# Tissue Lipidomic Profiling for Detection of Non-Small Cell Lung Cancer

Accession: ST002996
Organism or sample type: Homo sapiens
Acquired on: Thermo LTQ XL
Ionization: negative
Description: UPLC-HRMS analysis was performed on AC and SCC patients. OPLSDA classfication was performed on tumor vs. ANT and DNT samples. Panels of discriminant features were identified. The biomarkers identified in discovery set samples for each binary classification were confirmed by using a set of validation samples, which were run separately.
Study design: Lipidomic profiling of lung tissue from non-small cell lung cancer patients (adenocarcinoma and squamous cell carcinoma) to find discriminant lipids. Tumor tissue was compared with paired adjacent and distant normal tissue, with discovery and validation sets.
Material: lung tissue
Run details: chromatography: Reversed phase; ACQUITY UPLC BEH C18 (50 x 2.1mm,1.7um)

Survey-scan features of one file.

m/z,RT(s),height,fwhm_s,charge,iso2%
786.5084,308,1.3e7,9,1,17
907.5342,308,1.2e7,11,1,-
112.9842,308,9.0e6,10,-,-
404.1044,308,7.0e6,10,1,-
1113.6355,308,5.3e6,14,1,27
295.0646,308,4.5e6,8,-,-
383.3532,308,4.0e6,10,1,-
146.0447,308,2.7e6,10,-,-
710.4763,308,2.7e6,9,-,-
782.5342,308,2.5e6,8,-,-
227.0768,308,2.2e6,9,-,-
195.0503,308,2.2e6,12,-,-
697.4820,308,2.1e6,8,1,-
802.5229,308,2.1e6,9,-,-
711.4809,308,2.1e6,7,-,-
244.0671,308,2.0e6,16,-,-
742.5460,308,2.0e6,8,-,-
762.5089,308,2.0e6,8,1,-
789.5275,308,1.8e6,9,1,-
154.0610,308,1.5e6,6,-,-
797.5339,309,6.8e7,16,1,15
807.5032,309,5.6e7,10,1,12
341.1089,309,2.7e7,7,1,2
387.1144,309,2.3e7,7,1,-
736.4927,309,1.5e7,9,1,24
800.5452,309,1.3e7,12,1,12
832.5136,309,1.2e7,11,-,-
128.0088,309,7.5e6,8,-,-
559.4739,309,6.1e6,10,1,-
557.4577,309,4.3e6,10,1,-
831.5020,309,3.8e6,10,-,-
766.5413,309,3.3e6,10,1,-
901.5443,309,3.2e6,11,1,26
690.5079,309,3.2e6,12,1,-
764.5234,309,2.7e6,8,1,-
163.0602,309,2.2e6,8,-,-
575.4125,309,2.2e6,9,-,-
124.0060,309,2.1e6,8,-,-
588.4760,309,1.9e6,8,-,-
706.4677,309,1.9e6,11,-,-
598.5051,309,1.8e6,8,-,-
767.4884,309,1.7e6,14,-,-
857.5198,311,6.5e8,8,1,16
733.5503,311,7.4e6,7,1,14
717.4722,311,1.8e6,15,-,-
214.3814,311,1.7e6,8,-,-
154.9975,311,1.6e6,25,-,-
745.5555,311,1.5e6,12,-,-
883.5353,312,4.5e8,9,1,17
833.5190,312,7.8e7,16,1,14
693.4716,312,5.2e7,8,1,10
759.5186,312,1.4e7,15,1,17
782.4979,312,1.4e7,9,1,-
909.5498,312,1.1e7,15,1,17
732.4828,312,4.6e6,9,-,-
325.0776,312,3.2e6,26,-,-
873.5628,312,1.8e6,16,-,-
111.0073,314,3.6e6,28,-,-
231.9312,314,3.1e6,33,-,-
847.5511,314,2.7e6,20,-,-
187.9410,314,2.5e6,17,-,-
826.5608,316,1.2e7,14,1,15
875.5492,316,1.5e6,7,1,-
191.0190,317,4.9e7,37,-,-
719.4876,319,8.5e7,9,1,12
723.4969,319,2.0e6,8,1,-
769.5032,321,6.8e7,9,1,-
901.5675,321,5.8e6,10,1,13
951.5820,322,4.1e6,9,1,-
192.0223,322,3.6e6,26,-,-
927.5825,326,2.0e6,26,1,19
977.5978,326,1.8e6,14,1,16
758.4982,336,1.6e6,37,-,-
850.5611,341,7.0e6,14,1,23
112.9842,346,2.7e6,17,-,-
738.5088,348,1.6e6,21,1,12
571.4694,352,1.5e6,9,1,7
554.4791,353,6.5e6,10,1,7
771.5189,354,3.1e7,29,1,-
622.4669,354,3.4e6,7,1,8
750.5302,357,2.1e7,13,1,12
749.5730,357,1.0e7,18,-,-
747.5672,360,8.8e7,18,1,-
747.5187,363,4.5e7,20,1,12
784.5138,363,3.2e6,21,1,-
871.5334,363,3.0e6,10,1,14
687.5437,363,2.2e6,17,1,15
750.5752,363,1.8e6,17,-,-
580.4950,364,1.5e7,17,1,9
721.5032,364,3.2e6,23,-,-
648.4826,365,9.6e6,21,1,11
570.4662,366,3.1e6,13,-,-
597.4852,366,2.5e6,13,1,8
773.5354,367,1.4e8,21,1,13
797.5341,368,4.1e6,17,1,-
799.5495,368,3.5e6,19,1,16
112.9841,368,3.3e6,10,-,-
869.5550,368,1.6e6,12,1,-
826.5612,369,4.3e7,17,1,-
733.5035,369,2.1e6,13,1,13
723.4973,371,2.8e6,13,1,13
762.5082,373,3.2e6,16,1,-
852.5766,374,1.2e7,15,1,15
112.9841,374,4.2e6,6,-,-
776.5455,375,3.1e7,21,1,12
788.5236,376,1.9e6,17,1,-
112.9842,379,4.4e6,13,-,-
133.0130,381,1.8e6,12,-,-
909.5505,381,1.7e6,13,1,-
802.5620,386,7.9e7,20,1,14
834.5299,386,2.4e7,12,-,-
759.5197,387,1.8e6,22,-,-
699.4978,389,5.0e6,9,1,11
821.5339,389,3.0e6,12,1,-
725.5132,391,2.7e6,8,1,12
809.5189,391,2.3e6,16,-,-
828.5768,393,2.4e7,30,1,15
823.5488,393,1.8e6,12,1,21
835.5346,394,2.5e7,15,1,14
721.5035,398,2.4e7,12,1,11
885.5514,400,7.8e7,31,1,-
749.5816,400,7.5e6,21,1,13
568.4949,404,3.6e6,15,1,-
747.5194,408,5.4e7,34,1,12
738.5088,408,8.6e6,20,1,-
760.5143,409,4.6e6,46,-,-
797.5344,409,4.3e6,28,1,-
112.9842,410,1.9e6,5,-,-
764.5514,410,1.7e6,16,1,-
810.5670,411,9.6e6,17,1,-
764.5196,412,7.2e6,23,-,-
112.9842,415,1.7e6,5,-,-
773.5348,416,3.6e7,40,1,-
765.5232,416,3.6e6,22,1,-
761.5818,416,1.5e6,20,1,12
761.5162,417,2.0e6,45,-,-
836.5827,418,2.3e6,15,1,-
861.5507,419,1.6e7,57,1,-
810.5300,419,1.3e7,42,1,-
746.5137,420,1.2e7,21,-,-
790.5648,420,2.2e6,22,-,-
772.5289,426,3.3e6,24,-,-
714.5087,428,8.8e6,22,1,12
812.5817,431,7.6e6,18,1,-
838.5972,434,7.7e6,18,1,14
786.5666,434,1.9e6,18,1,-
740.5245,438,1.3e7,24,1,12
816.5764,443,2.3e6,21,1,18
854.5923,446,4.6e6,19,1,15
878.5924,446,2.2e6,18,1,-
191.0190,448,1.1e7,76,-,-
112.9842,448,3.1e6,37,1,-
788.5817,452,2.0e6,19,1,9
814.5961,455,1.5e6,17,1,-
599.5009,461,7.3e6,20,1,8
112.9841,461,3.1e6,12,-,-
582.5112,462,1.5e8,12,1,8
536.5041,464,3.3e6,14,1,10
112.9840,466,4.1e6,5,-,-
650.4984,468,2.4e7,19,1,10
572.4818,468,7.3e6,20,1,30
786.5299,470,1.5e7,61,1,13
112.9841,472,4.1e6,19,-,-
778.5616,474,7.9e7,29,1,13
608.5264,475,3.1e6,12,1,11
722.5143,477,9.0e7,22,1,11
748.5292,481,4.3e7,18,1,17
775.5506,482,5.0e7,13,1,13
887.5656,482,7.3e6,9,1,13
836.5451,485,1.7e7,10,1,-
744.5195,485,8.4e6,10,1,-
735.5190,485,1.7e6,10,-,-
804.5771,487,5.5e7,25,1,14
812.5455,487,4.0e7,10,1,14
775.5977,487,4.6e6,19,1,15
751.5339,487,2.0e6,20,-,-
770.5345,487,1.6e6,10,1,-
854.5923,489,1.8e7,21,1,15
761.5349,489,7.6e6,10,1,12
701.5132,489,5.7e6,11,1,10
698.5137,491,8.8e6,11,1,10
864.5768,491,1.9e6,11,1,15
913.5818,494,2.5e6,15,1,17
725.5331,494,2.3e6,14,1,-
790.5393,495,3.4e6,16,1,-
766.5400,497,2.2e6,17,1,14
838.5610,502,1.8e7,15,1,15
112.9841,502,4.5e6,5,-,-
727.5289,507,1.9e6,26,1,-
830.5930,508,4.0e7,23,1,15
837.5502,508,2.7e6,16,-,-
652.5142,510,4.5e6,15,1,9
584.5267,511,8.0e6,22,1,8
863.5663,512,2.5e7,31,1,16
762.5299,516,1.8e6,16,1,-
749.5342,518,1.2e7,15,1,11
775.5503,525,2.9e7,42,1,13
736.5294,530,3.0e6,19,1,12
596.5265,533,1.8e6,18,1,9
762.5664,535,3.2e6,24,1,-
717.5277,536,5.0e6,22,1,6
716.5243,539,1.1e7,22,-,-
766.5402,542,3.4e7,19,1,13
788.5465,547,1.2e8,44,1,13
856.6075,550,2.7e6,25,1,15
814.5611,551,3.4e6,59,1,-
112.9842,553,1.8e6,8,-,-
774.5444,556,6.4e6,15,-,-
818.5925,556,1.6e6,19,1,14
764.5816,559,4.5e6,22,1,-
750.5450,561,2.3e7,16,1,-
742.5401,563,2.4e7,14,1,12
790.5974,565,6.2e6,21,1,11
112.9842,565,2.1e6,10,-,-
802.5608,565,1.8e6,31,1,-
840.6136,571,1.6e6,18,1,16
191.0190,572,1.2e7,130,1,-
112.9842,575,3.1e6,9,-,-
112.9842,581,3.3e6,6,-,-
882.6241,584,1.5e6,19,1,18
173.0082,590,2.6e6,272,-,-
112.9842,595,2.8e6,8,-,-
768.5552,602,3.1e6,23,1,12
753.5548,603,1.7e6,22,-,-
750.5460,606,6.7e7,20,1,13
700.5298,608,3.6e7,17,1,11
610.5422,611,1.5e7,16,1,9
775.9523,611,1.8e6,12,2,-
112.9842,612,2.2e6,15,-,-
726.5451,613,8.1e6,32,1,-
772.5505,613,3.8e6,13,1,9
600.5135,613,3.1e6,20,1,30
627.5324,614,5.2e6,18,1,9
112.9842,617,3.0e6,7,-,-
806.5926,619,1.5e7,20,1,14
112.9842,622,3.8e6,7,-,-
802.5605,623,2.3e6,21,1,-
678.5298,626,3.7e6,22,1,9
636.5578,626,2.1e6,25,1,11
803.6290,627,8.4e6,20,1,14
704.5456,627,1.8e6,17,1,-
832.6086,630,2.7e7,21,1,16
112.9842,630,4.6e6,32,-,-
855.6606,635,1.6e7,22,1,16
794.5712,636,6.9e6,14,1,15
829.6448,638,4.0e6,20,1,17
688.5894,642,1.8e6,43,1,-
112.9842,663,5.2e6,10,-,-
112.9842,669,5.0e6,42,-,-
744.5566,680,2.8e7,21,1,12
842.5925,685,5.8e6,20,1,16
816.5771,694,6.4e6,26,1,-
875.6869,703,1.6e6,23,1,18
778.5778,709,6.0e6,21,1,14
112.9842,715,4.7e6,10,-,-
279.0893,735,1.8e6,40,-,-
371.1367,744,3.5e6,46,1,-
404.1047,745,2.4e6,47,-,-
377.0858,745,1.7e6,47,1,33
112.9842,751,6.7e6,59,-,-
728.5610,767,6.3e6,49,1,-
295.0646,775,2.1e6,59,1,-
776.9602,790,3.4e6,24,2,-
830.5918,792,1.7e6,24,1,-
655.5637,793,2.3e6,24,1,-
857.6769,794,6.4e7,26,1,-
706.5610,795,4.1e6,12,1,9
628.5446,795,1.5e6,20,1,37
754.5762,796,1.8e6,16,1,17
730.5749,796,1.8e6,9,1,-
758.5923,797,1.5e7,15,1,13
638.5735,797,1.0e7,16,1,11
744.5556,797,3.2e6,24,1,15
831.6609,798,6.0e7,13,1,15
883.6917,800,4.3e6,13,1,18
690.6054,801,7.2e7,14,1,13
707.5949,801,8.7e6,16,1,12
680.5761,801,8.3e6,15,-,-
732.5768,801,3.5e6,13,1,11
664.5894,802,2.0e7,11,1,11
681.5794,802,6.2e6,14,1,23
788.5454,803,1.1e7,39,1,12
654.5603,803,2.3e6,13,-,-
816.5767,804,2.1e6,31,1,-
842.5922,805,1.7e6,33,1,-
716.6210,806,2.1e6,11,1,16
750.5449,806,2.0e6,45,1,18
854.6734,808,5.4e6,7,1,16
798.6025,809,3.6e6,8,1,16
870.6238,810,1.0e7,9,1,16
772.5867,810,4.6e6,8,1,12
859.6854,811,1.7e7,26,1,14
828.6578,811,5.2e6,7,1,17
844.6085,812,4.0e7,10,1,16
871.6923,813,4.8e6,9,1,16
834.6791,813,3.3e6,8,1,6
896.6396,813,2.3e6,9,1,19
693.6238,815,3.1e6,9,1,-
710.6323,816,4.0e6,8,1,16
845.6765,817,2.7e7,9,1,16
652.5893,818,3.8e6,7,1,10
877.7021,818,2.7e6,9,1,18
704.6208,818,1.5e6,7,1,13
678.6050,819,8.5e6,13,1,11
746.5928,819,1.6e6,9,1,12
695.5955,819,1.6e6,10,1,12
875.6863,823,2.4e6,8,1,-
832.6129,823,1.5e6,26,1,-
126.9037,824,1.5e6,13,-,-
756.5920,825,3.0e6,9,1,-
806.6083,825,2.0e6,9,1,-
1180.7955,826,4.1e6,6,1,27
112.9841,826,3.6e6,16,-,-
782.6078,826,1.7e6,12,1,17
858.6243,828,1.5e6,7,1,-
885.7073,830,1.1e7,6,1,19
774.5267,830,1.5e6,18,-,-
692.6213,831,2.8e8,9,1,11
682.5917,831,1.2e7,11,-,-
709.6106,831,7.2e6,16,1,9
684.5899,831,4.3e6,11,1,11
736.6472,831,1.6e6,10,1,-
760.6078,832,3.2e7,10,1,13
646.6137,832,4.1e6,9,1,13
731.6304,832,1.5e6,9,1,16
859.6924,833,1.4e8,9,1,16
799.6680,833,2.2e6,9,1,18
666.6052,834,8.6e7,8,1,12
718.6362,834,9.2e6,9,1,14
656.5758,834,4.0e6,9,1,31
620.5984,834,1.8e6,8,1,12
734.5922,835,1.2e7,7,1,11
683.5952,835,6.0e6,15,-,-
927.6789,835,1.9e6,17,1,-
800.6178,840,3.8e6,8,1,15
872.6394,841,1.4e7,9,1,16
856.6892,842,8.0e6,7,1,-
191.0190,842,1.7e6,16,1,-
695.6395,843,8.5e6,7,1,4
668.6206,845,6.1e6,6,1,9
112.9842,845,4.3e6,10,-,-
706.6364,846,4.4e6,10,1,15
873.7081,848,5.3e6,8,1,14
712.6485,848,1.8e6,7,1,11
680.6210,849,2.6e7,7,1,11
748.6079,849,3.4e6,8,1,13
670.5921,849,2.0e6,8,1,34
697.6110,850,1.8e6,9,1,10
112.9842,857,6.3e6,23,-,-
720.6519,860,9.2e6,8,1,13
788.6391,860,1.5e6,6,1,13
887.7229,862,5.5e6,8,1,18
694.6368,863,1.9e8,8,1,12
684.6075,863,1.6e7,9,1,33
762.6235,863,1.3e7,14,1,-
711.6263,863,1.0e7,10,1,13
648.6292,863,2.8e6,8,1,10
776.5428,864,3.4e6,12,1,-
828.6493,865,3.9e6,7,1,15
764.6339,872,2.2e6,18,1,13
708.6522,876,5.1e6,8,1,11
776.6394,876,1.5e6,7,1,16
112.9842,879,7.5e6,15,-,-
722.6679,889,4.7e6,6,1,12
790.6551,889,1.9e6,8,1,14
295.0647,894,3.2e6,29,1,2
455.1022,894,2.4e6,29,1,4
371.1367,895,4.9e6,38,1,4
404.1048,895,4.1e6,27,1,3
377.0859,897,6.5e6,36,1,32
217.0480,899,2.2e6,35,-,-
469.0215,899,1.8e6,21,1,3
126.9038,925,5.7e6,42,-,-
371.1368,942,1.6e7,12,1,3
404.1049,942,1.5e7,13,1,4
469.0215,942,9.0e6,15,1,3
531.1739,942,1.8e6,10,1,-
370.1405,943,4.1e6,12,-,-
170.8323,943,1.6e6,39,1,52
112.9842,964,1.6e7,75,1,-
112.9842,1020,1.4e7,21,-,-
112.9842,1037,1.4e7,15,-,-
112.9842,1055,1.4e7,14,-,-
